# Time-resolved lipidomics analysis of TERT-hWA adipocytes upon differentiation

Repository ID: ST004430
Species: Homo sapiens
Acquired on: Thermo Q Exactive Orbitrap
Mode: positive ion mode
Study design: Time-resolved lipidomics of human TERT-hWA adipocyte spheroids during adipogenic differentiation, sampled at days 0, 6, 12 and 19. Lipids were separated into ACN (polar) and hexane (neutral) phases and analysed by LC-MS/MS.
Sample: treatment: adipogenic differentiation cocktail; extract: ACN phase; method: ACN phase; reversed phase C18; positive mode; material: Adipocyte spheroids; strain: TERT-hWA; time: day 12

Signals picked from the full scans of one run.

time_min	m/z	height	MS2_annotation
10.49	784.5841	1.1e6
10.49	764.6030	8.3e5
10.49	753.5574	7.5e5
10.49	833.5522	3.5e5
10.49	753.5226	3.4e5
10.53	753.6138	1.3e8
10.53	775.5945	1.6e7
10.53	752.6079	8.6e6
10.53	843.5825	3.2e6
10.53	776.0964	1.4e6
10.53	774.5879	9.6e5
10.53	791.5672	7.7e5
10.53	911.5700	5.5e5
10.53	742.5753	4.4e5	PC O-34:3, C42H80NO7P [M+H]+
10.53	751.6004	3.2e5
10.53	979.5577	2.6e5
10.58	746.5701	1.1e6	C41H80NO8P [M+H]+
10.58	772.5842	3.0e5	C43H82NO8P [M+H]+
10.62	716.5592	1.5e6	C40H78NO7P [M+H]+
10.67	700.5282	2.1e6	C39H75NO7P+
10.67	711.5671	1.9e6
10.67	751.5477	3.2e5
10.67	722.5096	3.0e5	C39H74NNaO7P+
10.67	720.5540	2.4e5
10.71	587.4650	5.2e5
10.71	582.5098	3.5e5	DG 32:2, C35H64O5 [M+NH4]+
10.76	724.5289	1.6e6	C41H75NO7P+
10.76	790.5593	4.0e5
10.76	718.4761	3.2e5
10.80	764.5740	6.4e6
10.80	674.5126	5.2e6
10.80	750.5605	2.5e6
10.80	778.5900	4.2e5
10.80	708.5765	2.2e5
10.85	663.4544	3.4e7	Tris(2,4-di-tert-butylphenyl)phosphate, C42H63O4P [M+H]+
10.85	708.5119	3.3e7
10.85	680.4808	3.1e7
10.85	685.4359	1.6e7
10.85	701.4101	3.5e6
10.85	736.5432	1.6e6
10.85	723.5096	1.2e6
10.85	694.4962	1.2e6
10.85	726.4628	1.1e6
10.85	744.5908	4.7e5
10.85	722.5296	3.8e5
10.85	796.5644	2.8e5
10.85	784.5299	2.5e5
10.89	610.1849	8.8e6
10.98	718.5750	1.0e6	PC O-32:1, C40H80NO7P [M+H]+
10.98	768.5537	3.5e5
10.98	834.6008	2.6e5
11.25	786.6011	5.9e6	C44H85NO8P+
11.25	808.5832	5.1e5
11.25	452.3226	4.3e5	C22H46NO8+
11.25	731.4685	4.2e5
11.30	537.3955	3.4e5
11.34	760.5860	2.9e7	C42H82NO8P [M+H]+
11.34	744.5551	8.5e5
11.39	782.5674	2.7e6	C42H82NNaO8P+
11.39	810.6013	5.3e5	C46H84NO8P [M+H]+
11.39	850.5551	5.1e5
11.43	836.6166	2.7e5
11.48	718.5396	3.8e6	C39H77NO8P+
11.48	734.5705	3.0e6
11.48	740.5219	5.7e5	C39H76NNaO8P+
11.48	756.5528	2.9e5
11.48	731.6074	2.7e5	SM 36:1;O2, C41H83N2O6P [M+H]+
11.48	762.5025	2.5e5
11.52	768.5546	1.1e6
11.70	752.5606	3.0e5
11.83	726.5444	2.8e5
11.92	537.5364	1.3e7
11.92	559.5182	6.7e6
11.92	582.5941	5.1e6
11.92	638.6568	7.5e5
11.92	575.4921	5.8e5
11.92	624.6412	3.0e5
12.01	684.2041	1.3e7
12.06	728.5600	5.4e5	C41H79NO7P+
12.10	812.6176	2.5e5	PC 38:3, C46H86NO8P [M+H]+
12.15	774.6014	2.2e5
12.19	589.4815	4.1e5
12.19	752.5602	3.8e5
12.24	702.5445	1.9e6	C39H76NO7P [M+H]+
12.24	744.5914	5.6e5
12.24	724.5266	3.5e5	C39H76NO7P [M+Na]+
12.32	744.1713	4.1e5
12.60	624.2374	3.8e6
12.60	746.6066	4.7e5
12.87	811.6699	3.2e5	SM 42:3;O2, C47H91N2O6P [M+H]+
12.91	746.5703	3.8e5
13.00	788.6174	1.6e6	C44H87NO8P+
13.14	548.5047	1.5e7	C35H66NO3+
13.14	569.4339	5.8e6
13.14	576.5357	4.6e6
13.14	553.4599	1.9e6
13.14	562.5205	2.5e5
13.14	531.4781	2.3e5
13.18	475.4154	4.6e5
13.22	758.2226	7.6e6
